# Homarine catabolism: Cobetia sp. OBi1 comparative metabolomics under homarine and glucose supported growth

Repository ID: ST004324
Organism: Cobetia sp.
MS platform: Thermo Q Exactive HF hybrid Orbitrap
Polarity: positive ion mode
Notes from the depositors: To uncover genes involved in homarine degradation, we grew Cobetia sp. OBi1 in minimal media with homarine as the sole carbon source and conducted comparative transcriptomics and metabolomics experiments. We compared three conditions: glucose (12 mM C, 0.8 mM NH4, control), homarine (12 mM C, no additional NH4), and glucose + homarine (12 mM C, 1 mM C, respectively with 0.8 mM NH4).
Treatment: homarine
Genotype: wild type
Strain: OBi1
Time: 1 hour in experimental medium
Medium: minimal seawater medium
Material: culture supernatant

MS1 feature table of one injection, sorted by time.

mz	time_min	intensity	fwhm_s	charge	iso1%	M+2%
138.103	7.78	2.7e4	12	-	-	-
180.109	7.78	2.6e4	19	-	-	-
515.162	7.79	1.9e5	13	1	25	-
261.077	7.79	1.8e5	21	1	17	-
100.113	7.79	1.6e5	79	-	-	-
192.062	7.79	1.2e5	21	-	-	-
93.138	7.79	1.0e5	19	-	-	-
167.155	7.79	8.5e4	110	-	-	-
488.190	7.79	8.4e4	8	2	74	-
715.304	7.79	8.1e4	9	-	-	-
125.108	7.79	5.6e4	96	-	-	-
158.165	7.79	4.5e4	22	-	-	-
252.123	7.79	4.1e4	22	-	-	-
303.118	7.79	3.9e4	16	-	-	-
312.196	7.81	1.4e5	17	-	-	-
191.139	7.81	9.4e4	10	-	-	-
268.155	7.81	4.4e4	85	-	-	-
193.134	7.81	2.2e4	24	-	-	-
501.171	7.82	9.6e4	9	-	-	-
472.163	7.82	5.0e4	21	-	-	-
129.066	7.82	5.0e4	20	-	-	-
301.068	7.82	4.0e4	33	-	-	-
91.042	7.82	3.8e4	34	-	-	-
138.092	7.82	3.2e4	13	-	-	-
241.060	7.82	2.8e4	6	-	-	-
111.045	7.84	1.5e5	10	-	-	-
216.066	7.84	8.3e4	11	-	-	-
167.013	7.84	6.6e4	13	-	-	-
155.046	7.84	6.4e4	12	-	-	-
153.033	7.84	4.7e4	23	-	-	-
216.113	7.84	4.1e4	62	-	-	-
122.024	7.84	3.8e4	12	-	-	-
203.102	7.84	2.0e4	7	-	-	-
89.080	7.85	6.1e4	22	-	-	-
257.153	7.85	4.6e4	14	-	-	-
249.103	7.85	3.9e4	44	-	-	-
65.027	7.85	3.6e4	43	-	-	-
183.049	7.85	3.5e4	5	-	-	-
174.113	7.85	2.8e4	24	-	-	-
180.066	7.85	2.7e4	11	-	-	-
